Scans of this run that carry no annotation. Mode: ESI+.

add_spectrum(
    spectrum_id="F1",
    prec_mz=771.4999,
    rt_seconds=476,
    Mz=[213.132, 285.244, 372.240, 373.238, 385.173, 606.433, 607.436, 615.420, 624.438, 642.454, 643.455, 644.459, 700.332, 767.462],
    RelativeIntensity=[82, 266, 267, 94, 89, 198, 93, 98, 102, 999, 260, 84, 82, 82]
)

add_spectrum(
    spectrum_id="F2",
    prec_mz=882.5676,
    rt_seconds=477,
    Mz=[176.062, 288.923, 297.168, 363.150, 363.712, 367.300, 394.219, 395.225, 455.295, 466.534, 631.246, 736.497, 879.482, 880.430],
    RelativeIntensity=[598, 694, 634, 359, 467, 353, 987, 455, 479, 347, 341, 999, 622, 443]
)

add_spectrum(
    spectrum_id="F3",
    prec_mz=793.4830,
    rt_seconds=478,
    Mz=[229.964, 469.277, 470.282, 471.275, 565.262, 609.455, 615.415, 617.429, 664.453, 747.427, 748.428, 749.448, 766.996, 791.464],
    RelativeIntensity=[643, 912, 903, 834, 686, 582, 608, 677, 773, 912, 608, 921, 591, 999]
)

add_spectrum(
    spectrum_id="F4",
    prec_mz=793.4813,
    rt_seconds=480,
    Mz=[107.084, 221.111, 247.167, 299.192, 301.106, 469.275, 470.309, 524.267, 573.099, 654.398, 671.462, 766.508, 791.445, 793.477],
    RelativeIntensity=[187, 190, 190, 200, 227, 601, 234, 230, 197, 190, 197, 224, 207, 999]
)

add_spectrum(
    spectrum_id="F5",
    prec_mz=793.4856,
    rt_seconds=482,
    Mz=[85.029, 97.032, 159.113, 217.087, 285.242, 286.247, 313.291, 336.199, 469.274, 540.806, 691.442, 749.451, 750.425, 791.459],
    RelativeIntensity=[433, 514, 492, 455, 866, 448, 529, 463, 999, 455, 492, 624, 558, 485]
)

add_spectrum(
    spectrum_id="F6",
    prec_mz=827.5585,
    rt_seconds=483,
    Mz=[218.085, 229.147, 361.684, 444.201, 480.039, 497.299, 550.054, 571.314, 609.289, 655.091, 823.510, 824.522, 825.542, 827.548],
    RelativeIntensity=[99, 102, 100, 105, 110, 100, 141, 149, 99, 99, 187, 316, 181, 999]
)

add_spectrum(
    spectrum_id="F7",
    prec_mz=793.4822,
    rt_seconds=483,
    Mz=[212.209, 223.111, 263.138, 276.889, 285.238, 349.241, 443.345, 469.269, 542.307, 559.439, 577.441, 691.428, 727.434, 749.450],
    RelativeIntensity=[397, 424, 458, 438, 938, 554, 404, 917, 465, 424, 493, 760, 445, 999]
)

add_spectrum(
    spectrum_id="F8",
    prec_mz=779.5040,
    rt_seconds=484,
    Mz=[129.070, 217.187, 243.089, 286.245, 469.278, 470.279, 559.433, 560.446, 643.453, 644.459, 775.565, 777.472, 777.581, 779.494],
    RelativeIntensity=[91, 90, 115, 80, 193, 145, 84, 90, 109, 85, 99, 402, 77, 999]
)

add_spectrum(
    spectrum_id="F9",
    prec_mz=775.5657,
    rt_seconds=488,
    Mz=[197.188, 268.212, 285.240, 372.230, 469.277, 470.279, 551.287, 559.430, 598.407, 606.440, 617.424, 628.498, 642.456, 643.458],
    RelativeIntensity=[384, 412, 762, 937, 587, 999, 604, 779, 378, 818, 361, 378, 621, 581]
)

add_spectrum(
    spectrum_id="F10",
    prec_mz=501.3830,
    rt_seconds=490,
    Mz=[197.792, 226.952, 232.137, 312.130, 327.048, 362.207, 363.170, 368.863, 375.197, 428.227, 435.216, 458.305, 497.815, 499.285],
    RelativeIntensity=[671, 571, 885, 700, 728, 657, 742, 585, 885, 999, 600, 785, 614, 728]
)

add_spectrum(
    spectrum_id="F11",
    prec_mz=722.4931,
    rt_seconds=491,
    Mz=[176.068, 283.152, 284.155, 370.677, 380.204, 381.202, 382.211, 396.216, 452.732, 480.325, 481.330, 562.458, 700.818, 719.487],
    RelativeIntensity=[243, 605, 165, 147, 999, 204, 156, 137, 158, 312, 179, 186, 153, 206]
)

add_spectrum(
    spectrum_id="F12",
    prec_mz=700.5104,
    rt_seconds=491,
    Mz=[115.081, 154.084, 163.105, 307.254, 358.221, 358.315, 359.228, 359.308, 404.318, 646.464, 664.478, 682.489, 683.488, 698.444],
    RelativeIntensity=[149, 191, 139, 187, 999, 180, 240, 162, 172, 259, 564, 941, 168, 149]
)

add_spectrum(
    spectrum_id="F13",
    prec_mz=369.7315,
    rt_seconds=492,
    Mz=[134.079, 154.091, 228.058, 236.852, 244.099, 244.201, 246.068, 299.069, 300.192, 323.190, 323.226, 349.849, 360.733, 361.211],
    RelativeIntensity=[675, 972, 810, 999, 797, 675, 972, 675, 729, 756, 702, 742, 904, 783]
)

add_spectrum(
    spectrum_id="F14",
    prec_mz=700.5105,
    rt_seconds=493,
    Mz=[107.082, 135.115, 149.131, 233.225, 289.254, 358.222, 359.225, 376.322, 646.467, 664.479, 665.480, 666.483, 682.489, 683.493],
    RelativeIntensity=[175, 135, 153, 178, 169, 999, 248, 129, 281, 667, 306, 206, 992, 367]
)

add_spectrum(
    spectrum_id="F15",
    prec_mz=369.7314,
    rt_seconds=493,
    Mz=[154.082, 173.111, 183.113, 212.055, 214.034, 228.057, 240.082, 246.059, 312.689, 322.124, 325.207, 328.211, 343.183, 360.723],
    RelativeIntensity=[476, 460, 569, 437, 421, 468, 445, 515, 530, 421, 999, 468, 523, 429]
)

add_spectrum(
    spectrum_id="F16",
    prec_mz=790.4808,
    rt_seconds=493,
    Mz=[169.097, 285.240, 469.268, 493.277, 595.414, 627.459, 656.482, 722.481, 723.483, 724.480, 734.232, 787.526, 788.010, 790.471],
    RelativeIntensity=[86, 269, 115, 103, 94, 117, 154, 999, 358, 157, 91, 128, 131, 135]
)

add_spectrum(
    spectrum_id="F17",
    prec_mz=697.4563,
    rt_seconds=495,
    Mz=[135.117, 177.163, 195.136, 233.223, 358.222, 358.313, 359.222, 376.319, 422.328, 646.469, 664.474, 679.417, 682.489, 683.486],
    RelativeIntensity=[199, 192, 162, 291, 999, 190, 457, 157, 164, 334, 689, 166, 361, 367]
)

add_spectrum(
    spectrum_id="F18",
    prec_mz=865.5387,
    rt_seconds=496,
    Mz=[163.123, 230.098, 244.130, 313.277, 551.317, 579.302, 651.334, 652.341, 829.514, 847.506, 861.494, 862.497, 863.508, 865.527],
    RelativeIntensity=[131, 115, 120, 153, 140, 153, 687, 142, 163, 203, 194, 122, 161, 999]
)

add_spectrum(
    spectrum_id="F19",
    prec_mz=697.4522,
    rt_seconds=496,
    Mz=[127.113, 187.148, 191.104, 220.946, 288.944, 358.221, 404.312, 469.290, 497.310, 646.463, 662.408, 664.490, 682.481, 695.452],
    RelativeIntensity=[417, 377, 370, 635, 404, 999, 377, 390, 463, 423, 423, 476, 774, 496]
)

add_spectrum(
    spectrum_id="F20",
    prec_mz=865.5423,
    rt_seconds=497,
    Mz=[196.141, 218.930, 311.255, 317.242, 579.310, 595.304, 650.384, 651.332, 652.344, 653.330, 693.393, 716.405, 830.508, 863.521],
    RelativeIntensity=[342, 282, 259, 388, 518, 291, 264, 999, 536, 291, 301, 259, 365, 379]
)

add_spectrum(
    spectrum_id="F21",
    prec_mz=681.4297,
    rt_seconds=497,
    Mz=[116.102, 150.094, 158.976, 223.209, 267.082, 268.140, 303.155, 323.129, 403.279, 497.307, 505.394, 633.775, 665.391, 679.468],
    RelativeIntensity=[523, 532, 588, 523, 523, 570, 560, 551, 532, 999, 570, 691, 626, 617]
)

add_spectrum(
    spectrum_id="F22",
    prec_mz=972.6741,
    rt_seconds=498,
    Mz=[259.214, 277.244, 358.192, 416.833, 540.312, 720.989, 730.737, 751.069, 783.461, 940.628, 941.632, 969.592, 970.577, 972.660],
    RelativeIntensity=[35, 32, 40, 35, 38, 35, 35, 35, 36, 67, 55, 77, 73, 999]
)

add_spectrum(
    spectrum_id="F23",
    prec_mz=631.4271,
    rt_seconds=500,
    Mz=[121.087, 211.120, 256.096, 311.167, 313.272, 320.163, 333.173, 402.046, 430.916, 467.389, 489.307, 533.974, 590.851, 628.435],
    RelativeIntensity=[594, 504, 653, 554, 999, 584, 613, 515, 890, 861, 534, 504, 752, 594]
)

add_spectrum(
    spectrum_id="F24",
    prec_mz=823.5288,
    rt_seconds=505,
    Mz=[204.262, 226.948, 249.149, 309.228, 518.288, 589.302, 627.454, 692.371, 779.427, 780.426, 819.488, 820.477, 821.498, 823.520],
    RelativeIntensity=[77, 106, 85, 73, 112, 73, 80, 83, 129, 78, 96, 179, 299, 999]
)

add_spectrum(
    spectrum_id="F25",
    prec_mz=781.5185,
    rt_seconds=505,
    Mz=[225.158, 226.950, 314.278, 415.185, 469.274, 470.265, 553.302, 588.236, 593.408, 601.452, 641.888, 778.483, 779.379, 779.486],
    RelativeIntensity=[233, 179, 360, 182, 999, 245, 236, 197, 200, 279, 194, 203, 227, 687]
)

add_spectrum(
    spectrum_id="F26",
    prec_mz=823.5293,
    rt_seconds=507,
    Mz=[285.241, 347.184, 469.282, 497.309, 517.274, 569.340, 591.828, 595.311, 604.487, 777.468, 779.434, 820.495, 821.507, 823.517],
    RelativeIntensity=[79, 75, 106, 158, 156, 78, 99, 104, 75, 88, 151, 85, 187, 999]
)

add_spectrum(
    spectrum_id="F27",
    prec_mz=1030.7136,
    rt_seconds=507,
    Mz=[53.037, 158.960, 185.134, 226.945, 307.135, 311.069, 494.585, 553.254, 646.308, 807.056, 836.386, 858.664, 923.768, 1030.699],
    RelativeIntensity=[81, 65, 66, 71, 66, 66, 71, 107, 72, 72, 70, 65, 74, 999]
)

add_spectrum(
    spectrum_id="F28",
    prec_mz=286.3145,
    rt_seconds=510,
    Mz=[107.965, 194.891, 212.212, 220.937, 226.950, 229.219, 241.035, 262.164, 268.290, 269.314, 284.290, 284.332, 284.780],
    RelativeIntensity=[681, 999, 696, 621, 711, 575, 772, 606, 651, 651, 363, 969, 530]
)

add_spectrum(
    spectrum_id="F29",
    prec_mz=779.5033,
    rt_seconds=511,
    Mz=[243.084, 285.244, 331.187, 333.203, 469.271, 551.283, 553.255, 603.437, 618.433, 619.453, 681.439, 775.462, 777.474, 779.492],
    RelativeIntensity=[54, 71, 44, 138, 128, 71, 40, 50, 71, 56, 43, 47, 106, 999]
)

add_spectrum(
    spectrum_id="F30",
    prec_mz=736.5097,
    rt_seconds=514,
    Mz=[171.108, 191.079, 229.142, 285.240, 286.243, 297.166, 394.222, 439.350, 479.371, 480.375, 503.130, 519.406, 559.427, 721.503],
    RelativeIntensity=[210, 204, 344, 999, 235, 339, 468, 276, 821, 235, 230, 307, 367, 322]
)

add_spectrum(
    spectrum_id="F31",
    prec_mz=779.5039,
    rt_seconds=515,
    Mz=[161.126, 228.940, 230.158, 288.924, 308.144, 333.200, 355.224, 369.126, 469.278, 470.275, 551.284, 552.277, 603.456, 777.472],
    RelativeIntensity=[254, 272, 410, 317, 308, 482, 268, 290, 999, 357, 477, 334, 526, 540]
)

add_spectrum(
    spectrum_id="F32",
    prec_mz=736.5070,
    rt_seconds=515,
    Mz=[123.118, 275.203, 285.241, 294.936, 297.168, 394.219, 395.225, 430.912, 440.195, 479.375, 480.327, 519.394, 708.473, 733.462],
    RelativeIntensity=[377, 473, 538, 371, 694, 999, 586, 365, 365, 993, 461, 431, 610, 407]
)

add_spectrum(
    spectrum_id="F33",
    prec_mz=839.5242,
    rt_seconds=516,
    Mz=[200.097, 360.894, 401.188, 425.180, 497.311, 501.353, 504.390, 537.313, 639.397, 681.412, 682.413, 819.480, 837.496, 837.561],
    RelativeIntensity=[239, 275, 279, 429, 453, 315, 247, 243, 328, 505, 999, 271, 372, 360]
)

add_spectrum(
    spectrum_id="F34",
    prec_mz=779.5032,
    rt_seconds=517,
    Mz=[243.079, 285.242, 304.098, 333.202, 335.207, 469.277, 470.276, 551.284, 603.448, 617.444, 681.417, 682.428, 776.483, 777.470],
    RelativeIntensity=[152, 200, 133, 369, 150, 999, 266, 586, 135, 164, 284, 145, 135, 344]
)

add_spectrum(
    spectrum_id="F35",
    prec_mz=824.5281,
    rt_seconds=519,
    Mz=[216.030, 243.085, 248.932, 252.159, 313.270, 357.202, 497.295, 498.311, 550.372, 659.344, 682.425, 699.371, 821.495, 822.505],
    RelativeIntensity=[301, 310, 333, 301, 370, 333, 583, 328, 370, 449, 310, 722, 999, 731]
)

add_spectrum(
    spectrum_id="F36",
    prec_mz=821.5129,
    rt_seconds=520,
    Mz=[149.135, 307.191, 439.281, 469.280, 470.272, 497.303, 497.342, 682.419, 699.377, 777.478, 778.491, 782.508, 807.519, 819.482],
    RelativeIntensity=[395, 388, 388, 450, 388, 450, 536, 598, 432, 907, 413, 561, 450, 999]
)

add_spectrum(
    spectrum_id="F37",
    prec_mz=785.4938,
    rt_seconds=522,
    Mz=[174.089, 193.170, 234.200, 286.247, 307.231, 313.276, 411.268, 603.463, 695.097, 781.478, 781.515, 782.511, 783.442, 783.492],
    RelativeIntensity=[359, 396, 396, 359, 579, 871, 390, 530, 372, 999, 548, 493, 426, 365]
)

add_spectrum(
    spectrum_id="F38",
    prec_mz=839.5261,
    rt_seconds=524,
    Mz=[303.193, 451.230, 575.391, 661.428, 662.424, 664.414, 679.401, 680.403, 707.432, 709.444, 793.468, 794.473, 821.503, 822.496],
    RelativeIntensity=[188, 234, 323, 227, 134, 108, 348, 119, 123, 107, 999, 371, 138, 120]
)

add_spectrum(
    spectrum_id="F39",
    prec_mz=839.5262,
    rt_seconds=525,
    Mz=[303.189, 451.227, 575.388, 634.395, 649.391, 679.403, 680.406, 707.433, 708.440, 709.449, 793.471, 794.477, 795.476, 821.508],
    RelativeIntensity=[228, 128, 257, 124, 130, 363, 183, 158, 141, 120, 999, 481, 160, 143]
)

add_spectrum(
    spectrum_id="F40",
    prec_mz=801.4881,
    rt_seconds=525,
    Mz=[301.092, 315.104, 491.261, 493.265, 496.225, 563.280, 564.291, 591.315, 631.338, 701.381, 713.385, 714.388, 783.467, 798.490],
    RelativeIntensity=[361, 241, 867, 289, 233, 269, 241, 306, 549, 238, 999, 491, 267, 229]
)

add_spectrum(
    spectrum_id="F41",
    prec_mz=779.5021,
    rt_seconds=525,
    Mz=[185.041, 257.190, 285.238, 313.271, 402.712, 469.274, 470.281, 565.478, 619.454, 682.440, 689.420, 733.434, 777.473, 779.491],
    RelativeIntensity=[64, 68, 100, 122, 67, 140, 80, 64, 83, 65, 88, 71, 999, 927]
)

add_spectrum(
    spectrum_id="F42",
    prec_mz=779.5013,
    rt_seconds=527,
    Mz=[285.238, 313.272, 467.264, 468.265, 469.278, 470.276, 495.253, 550.269, 551.281, 552.292, 619.448, 777.300, 777.473, 779.490],
    RelativeIntensity=[57, 35, 36, 31, 96, 40, 35, 58, 68, 34, 45, 29, 278, 999]
)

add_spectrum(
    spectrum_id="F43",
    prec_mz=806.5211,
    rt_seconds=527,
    Mz=[173.048, 277.052, 333.199, 469.283, 495.295, 496.298, 516.264, 551.276, 552.291, 621.420, 643.450, 714.388, 802.478, 803.493],
    RelativeIntensity=[354, 318, 443, 372, 999, 793, 291, 636, 318, 327, 327, 520, 681, 322]
)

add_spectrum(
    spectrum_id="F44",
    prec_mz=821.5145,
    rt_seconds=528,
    Mz=[313.277, 323.157, 337.181, 385.207, 479.373, 497.310, 498.312, 499.249, 565.263, 659.473, 775.457, 817.549, 818.551, 819.497],
    RelativeIntensity=[289, 224, 340, 264, 235, 999, 546, 232, 246, 213, 413, 282, 239, 246]
)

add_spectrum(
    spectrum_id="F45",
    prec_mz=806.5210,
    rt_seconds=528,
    Mz=[97.032, 150.101, 226.954, 316.098, 365.205, 474.357, 491.256, 495.288, 496.301, 551.281, 802.465, 803.495, 804.465, 806.510],
    RelativeIntensity=[125, 129, 182, 125, 144, 135, 163, 502, 260, 305, 353, 233, 195, 999]
)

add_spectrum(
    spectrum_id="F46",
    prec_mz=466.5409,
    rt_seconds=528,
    Mz=[96.089, 275.279, 283.147, 296.130, 333.158, 338.190, 378.712, 383.117, 390.181, 410.374, 425.241, 428.362, 429.281, 447.213],
    RelativeIntensity=[752, 536, 659, 721, 566, 525, 700, 536, 999, 628, 618, 536, 597, 649]
)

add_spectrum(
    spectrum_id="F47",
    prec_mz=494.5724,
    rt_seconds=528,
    Mz=[181.952, 236.083, 286.240, 288.918, 353.289, 356.908, 389.183, 429.244, 435.273, 452.210, 463.252, 479.357, 491.360, 492.764],
    RelativeIntensity=[707, 707, 658, 561, 585, 561, 610, 585, 670, 622, 622, 536, 646, 999]
)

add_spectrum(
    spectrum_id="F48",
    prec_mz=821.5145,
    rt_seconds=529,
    Mz=[173.051, 243.077, 285.246, 313.264, 347.179, 497.309, 498.313, 523.252, 566.277, 569.328, 639.464, 681.418, 805.496, 819.483],
    RelativeIntensity=[412, 478, 511, 522, 659, 999, 994, 428, 494, 406, 357, 450, 511, 758]
)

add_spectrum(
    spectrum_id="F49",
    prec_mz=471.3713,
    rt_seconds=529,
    Mz=[180.109, 200.959, 277.220, 292.922, 312.256, 363.181, 389.168, 394.249, 399.320, 405.176, 412.241, 413.188, 432.206, 471.364],
    RelativeIntensity=[97, 70, 62, 69, 75, 83, 69, 88, 72, 61, 83, 94, 65, 999]
)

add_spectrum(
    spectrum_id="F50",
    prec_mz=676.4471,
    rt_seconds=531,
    Mz=[249.137, 269.158, 308.151, 317.206, 373.191, 408.195, 445.222, 462.328, 463.318, 464.336, 497.414, 576.386, 577.389, 676.438],
    RelativeIntensity=[75, 68, 68, 70, 71, 69, 76, 102, 117, 70, 69, 152, 108, 999]
)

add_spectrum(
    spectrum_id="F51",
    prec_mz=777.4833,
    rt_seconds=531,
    Mz=[237.210, 335.214, 336.232, 467.090, 468.273, 469.274, 549.270, 551.276, 553.308, 554.303, 609.397, 737.423, 761.478, 777.476],
    RelativeIntensity=[126, 163, 132, 143, 128, 457, 145, 170, 153, 130, 141, 130, 128, 999]
)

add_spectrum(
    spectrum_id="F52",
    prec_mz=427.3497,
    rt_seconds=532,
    Mz=[133.104, 158.960, 184.068, 201.151, 240.104, 258.254, 263.103, 307.120, 313.203, 341.184, 348.201, 383.843, 397.723, 411.143],
    RelativeIntensity=[659, 659, 812, 724, 681, 999, 681, 802, 714, 648, 648, 714, 670, 648]
)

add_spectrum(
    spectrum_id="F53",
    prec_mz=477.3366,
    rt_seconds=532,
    Mz=[211.105, 242.066, 247.159, 269.129, 277.105, 295.203, 301.209, 313.263, 346.710, 380.291, 380.322, 388.866, 460.323, 461.382],
    RelativeIntensity=[584, 572, 865, 658, 572, 743, 999, 645, 609, 597, 609, 731, 658, 584]
)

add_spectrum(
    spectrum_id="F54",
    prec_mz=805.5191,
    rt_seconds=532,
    Mz=[97.027, 311.249, 333.198, 473.309, 495.292, 496.296, 497.308, 549.262, 636.376, 674.360, 714.399, 801.477, 802.474, 803.487],
    RelativeIntensity=[369, 358, 351, 345, 613, 558, 706, 307, 355, 476, 382, 872, 727, 999]
)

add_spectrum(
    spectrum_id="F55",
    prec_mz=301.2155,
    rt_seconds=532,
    Mz=[137.097, 165.170, 203.109, 210.222, 222.231, 226.109, 240.258, 257.250, 258.250, 259.254, 261.977, 276.269, 292.194, 299.276],
    RelativeIntensity=[285, 314, 401, 279, 285, 325, 348, 354, 999, 592, 325, 273, 273, 633]
)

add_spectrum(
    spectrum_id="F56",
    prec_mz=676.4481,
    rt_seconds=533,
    Mz=[166.100, 230.125, 240.128, 295.199, 321.157, 331.222, 352.173, 408.199, 409.209, 462.318, 576.391, 673.438, 674.375, 676.440],
    RelativeIntensity=[90, 86, 79, 79, 79, 94, 120, 112, 102, 150, 241, 84, 83, 999]
)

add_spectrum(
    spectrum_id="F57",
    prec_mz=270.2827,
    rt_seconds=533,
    Mz=[93.068, 120.088, 125.920, 163.085, 169.097, 174.997, 231.010, 233.847, 255.269, 268.235, 268.268, 270.279],
    RelativeIntensity=[53, 85, 70, 58, 75, 54, 102, 55, 73, 57, 80, 999]
)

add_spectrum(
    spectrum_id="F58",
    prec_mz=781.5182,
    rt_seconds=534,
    Mz=[252.168, 313.278, 331.190, 335.218, 469.277, 470.280, 491.259, 553.299, 603.460, 671.446, 777.469, 778.477, 779.489, 781.507],
    RelativeIntensity=[46, 66, 45, 52, 251, 96, 99, 65, 43, 54, 138, 175, 342, 999]
)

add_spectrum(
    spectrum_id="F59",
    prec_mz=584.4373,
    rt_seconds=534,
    Mz=[137.099, 163.148, 179.891, 203.146, 231.177, 234.147, 235.150, 236.145, 276.171, 306.201, 335.251, 339.092, 582.409, 584.432],
    RelativeIntensity=[71, 73, 77, 81, 104, 519, 124, 66, 73, 142, 70, 75, 99, 999]
)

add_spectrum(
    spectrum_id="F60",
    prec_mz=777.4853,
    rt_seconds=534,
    Mz=[243.085, 285.238, 291.194, 331.183, 335.220, 335.260, 469.277, 470.282, 471.279, 551.281, 553.299, 597.366, 615.421, 777.475],
    RelativeIntensity=[44, 57, 37, 58, 37, 43, 239, 81, 41, 49, 64, 38, 45, 999]
)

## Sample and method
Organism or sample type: Cyanobacteria
Mass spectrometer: maXis
Study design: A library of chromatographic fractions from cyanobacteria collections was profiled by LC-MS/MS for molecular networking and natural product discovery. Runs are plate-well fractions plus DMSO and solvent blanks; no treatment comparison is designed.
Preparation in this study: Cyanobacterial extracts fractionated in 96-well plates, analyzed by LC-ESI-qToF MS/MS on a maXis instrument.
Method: LC-ESI-qToF MS/MS, maXis
Dataset: Cyanobacteria
